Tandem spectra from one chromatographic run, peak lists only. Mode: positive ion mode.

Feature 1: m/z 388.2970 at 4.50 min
85.0260(21)|144.0985(6)|185.1279(5)|186.1458(5)|202.1152(4)|211.1428(6)|265.1885(3)|272.1614(5)|311.2201(5)|353.2365(13)|371.2478(23)|372.2501(10)|386.2937(4)|388.2956(100)

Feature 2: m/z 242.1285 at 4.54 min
107.0814(20)|145.0954(8)|159.1172(9)|168.0721(7)|170.0743(9)|176.0735(17)|188.0964(9)|206.1032(17)|215.1125(14)|219.0452(8)|224.1191(69)|233.1239(100)|237.0220(9)|242.1284(94)

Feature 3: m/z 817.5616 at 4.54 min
213.1583(4)|245.1477(4)|337.2425(4)|355.2539(100)|356.2567(26)|357.2611(4)|373.2635(67)|374.2676(16)|375.2709(4)|391.2731(5)|799.5496(7)|800.5508(4)|817.5612(20)

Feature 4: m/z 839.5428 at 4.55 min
355.2524(10)|356.2586(6)|373.2615(4)|374.2675(4)|431.2648(100)|432.2677(27)|433.2719(4)|449.2752(7)|632.3986(3)|839.5435(25)

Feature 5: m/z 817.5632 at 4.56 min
160.1143(3)|213.1595(4)|227.1778(4)|245.1492(3)|319.2321(3)|355.2537(100)|356.2581(24)|357.2664(3)|373.2647(58)|374.2661(19)|391.2719(4)|799.5453(7)|817.5601(25)

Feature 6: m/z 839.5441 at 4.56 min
355.2531(6)|356.2534(3)|431.2650(100)|432.2702(25)|433.2654(6)|449.2783(10)|839.5444(19)

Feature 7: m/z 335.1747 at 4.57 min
157.0208(1)|192.9927(1)|201.1111(2)|207.0304(1)|257.1628(1)|284.1301(1)|289.1831(1)|290.1375(1)|302.1359(1)|313.0930(1)|313.1514(1)|333.1373(2)|333.1950(2)|335.1771(100)

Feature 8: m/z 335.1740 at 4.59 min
119.0816(3)|128.0596(3)|162.9854(4)|215.1450(3)|220.9613(5)|227.1155(4)|270.9513(3)|285.8187(3)|292.1213(3)|307.1736(3)|319.1649(5)|320.6583(4)|332.2143(4)|335.1713(100)

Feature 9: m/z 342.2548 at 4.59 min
77.0022(4)|85.0260(48)|86.0293(7)|120.0872(4)|181.1549(7)|240.2233(22)|261.1401(4)|279.1572(4)|283.1863(22)|289.0986(4)|324.6572(4)|325.2297(4)|340.2332(7)|342.2545(100)

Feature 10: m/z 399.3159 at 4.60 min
119.0830(20)|127.1079(22)|135.1151(13)|159.1126(14)|161.1276(11)|175.1428(12)|187.1422(13)|213.1600(16)|215.1728(13)|253.1889(13)|363.3011(15)|381.3047(100)|382.3078(22)|399.3173(55)

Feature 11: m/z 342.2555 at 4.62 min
85.0251(33)|109.0990(4)|157.0067(2)|181.1516(5)|233.9135(2)|240.1534(2)|240.2262(30)|241.2342(5)|255.1360(2)|283.1813(6)|299.0673(3)|311.1363(4)|323.6580(2)|342.2558(100)

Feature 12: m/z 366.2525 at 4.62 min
81.0656(13)|85.0243(32)|93.0646(11)|121.0943(9)|147.1154(8)|153.0874(8)|156.0769(7)|183.1093(7)|188.8607(7)|195.0220(8)|321.9395(8)|336.9155(7)|348.1665(7)|366.2571(100)

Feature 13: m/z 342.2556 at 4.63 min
81.0759(2)|85.0272(30)|95.0130(2)|137.1293(3)|144.0956(2)|163.1522(2)|212.9969(2)|240.2262(35)|241.2310(6)|283.1795(8)|284.1842(3)|313.1482(2)|340.2474(2)|342.2563(100)

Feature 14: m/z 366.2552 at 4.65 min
79.0513(4)|83.0805(3)|121.0985(4)|135.1128(6)|138.0424(4)|161.1288(7)|163.1493(5)|175.1384(5)|201.1584(5)|255.2037(4)|307.1794(5)|314.0441(4)|364.2317(5)|366.2552(100)

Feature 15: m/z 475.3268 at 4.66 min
151.1086(5)|161.1303(5)|165.0856(6)|173.1258(4)|180.0840(34)|181.0883(5)|228.1275(4)|262.9527(4)|285.1914(5)|464.7578(4)|472.2967(5)|472.7893(6)|473.2628(5)|475.3275(100)

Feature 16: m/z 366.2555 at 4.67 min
79.0523(7)|85.0268(14)|95.0815(9)|105.0601(6)|122.1029(7)|144.0965(8)|147.1201(8)|157.0680(7)|159.1016(8)|187.1431(6)|217.1933(8)|257.2232(6)|277.0949(7)|366.2535(100)

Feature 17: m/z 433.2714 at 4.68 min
119.0293(3)|136.0574(22)|137.0424(96)|138.0422(8)|139.0465(5)|145.0953(4)|155.0805(3)|279.2204(4)|381.3058(24)|399.3184(13)|400.3240(4)|415.2587(7)|417.3258(8)|433.2708(100)

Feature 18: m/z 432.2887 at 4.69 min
136.0582(71)|137.0420(80)|138.0380(4)|139.0457(5)|147.1119(4)|230.1976(4)|279.2241(6)|381.3051(13)|399.3204(10)|414.2796(4)|415.2709(6)|417.3266(5)|430.3073(8)|432.2865(100)

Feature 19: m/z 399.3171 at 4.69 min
157.0987(28)|169.0952(22)|171.1124(14)|173.1301(16)|199.1471(22)|213.1564(14)|225.1571(20)|239.1763(23)|353.3086(17)|357.1920(15)|381.3078(94)|382.3184(22)|383.2806(17)|399.3158(100)

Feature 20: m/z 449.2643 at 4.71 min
81.0659(6)|121.0968(8)|139.0468(6)|139.1090(7)|153.0361(100)|154.0242(6)|154.0401(8)|279.2263(21)|297.2324(12)|325.2440(5)|415.2975(6)|431.2505(38)|432.2544(12)|449.2622(82)

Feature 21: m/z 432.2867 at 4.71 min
136.0582(100)|137.0431(10)|137.0596(6)|139.0518(4)|381.2991(4)|395.2842(3)|414.2897(6)|417.2552(3)|430.3058(4)|432.2869(97)

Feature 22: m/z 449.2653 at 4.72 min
110.0289(5)|121.0941(6)|136.0103(8)|139.1078(8)|153.0366(100)|154.0205(9)|154.0411(12)|279.2239(30)|297.2437(5)|406.2937(7)|430.2089(4)|431.2564(28)|432.2553(7)|449.2607(44)

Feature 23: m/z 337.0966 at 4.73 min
171.0212(3)|213.9523(3)|216.0210(3)|243.1221(3)|244.1333(3)|262.1389(3)|287.1076(4)|287.1727(4)|296.1463(3)|314.0849(4)|328.0866(4)|335.2144(5)|335.2622(10)|337.0958(100)

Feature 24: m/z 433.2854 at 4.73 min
136.0584(100)|137.0411(20)|137.0624(6)|138.0519(3)|139.1069(4)|279.2175(4)|381.3132(4)|414.2777(4)|415.2730(6)|433.2860(28)

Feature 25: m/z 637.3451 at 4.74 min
124.0825(15)|146.0580(39)|168.1392(16)|170.1509(16)|204.0853(19)|236.1240(13)|259.1123(14)|259.1424(42)|275.1324(20)|409.1161(13)|440.2081(100)|441.2095(20)|635.3582(28)|637.3411(48)

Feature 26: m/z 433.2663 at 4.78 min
136.0411(6)|137.0425(100)|138.0461(19)|139.0450(7)|139.1080(12)|279.2278(10)|357.2186(6)|373.0199(6)|408.7458(6)|415.2618(37)|416.2621(14)|431.2576(13)|431.6902(7)|433.2720(81)

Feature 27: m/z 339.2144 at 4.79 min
85.0264(83)|109.1063(10)|132.8990(10)|159.1110(9)|199.1187(9)|201.1241(10)|208.9881(9)|281.1714(13)|283.1803(16)|283.2020(12)|314.1248(10)|319.2101(9)|337.0986(100)|337.2288(15)

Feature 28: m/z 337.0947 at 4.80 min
100.0480(5)|138.0531(4)|194.1486(4)|215.0847(4)|217.9760(4)|236.9027(5)|238.1827(4)|317.2527(7)|318.2624(4)|323.1734(4)|326.0895(4)|327.0771(5)|335.2096(7)|337.0966(100)

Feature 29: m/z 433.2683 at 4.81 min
121.0343(6)|129.0647(5)|136.0584(8)|137.0432(74)|145.0995(7)|413.2986(15)|414.2939(6)|415.2629(42)|415.3047(5)|416.2617(12)|422.4774(5)|431.2690(6)|431.3070(7)|433.2719(100)

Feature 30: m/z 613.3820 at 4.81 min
127.1078(9)|141.0153(17)|161.1267(10)|177.1636(10)|189.1631(11)|201.1595(11)|365.3105(27)|366.3157(16)|383.3220(100)|384.3308(27)|401.3347(13)|511.1866(14)|595.3662(9)|596.3684(9)

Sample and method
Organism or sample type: Homo sapiens
Mass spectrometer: impact
Method: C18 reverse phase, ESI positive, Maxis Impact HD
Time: day 2
Clinical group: healthy
Material: feces
Extract: ethanol-water (9:1)
Title: Malawi Legume Study
Keywords: Stool, metabolomics
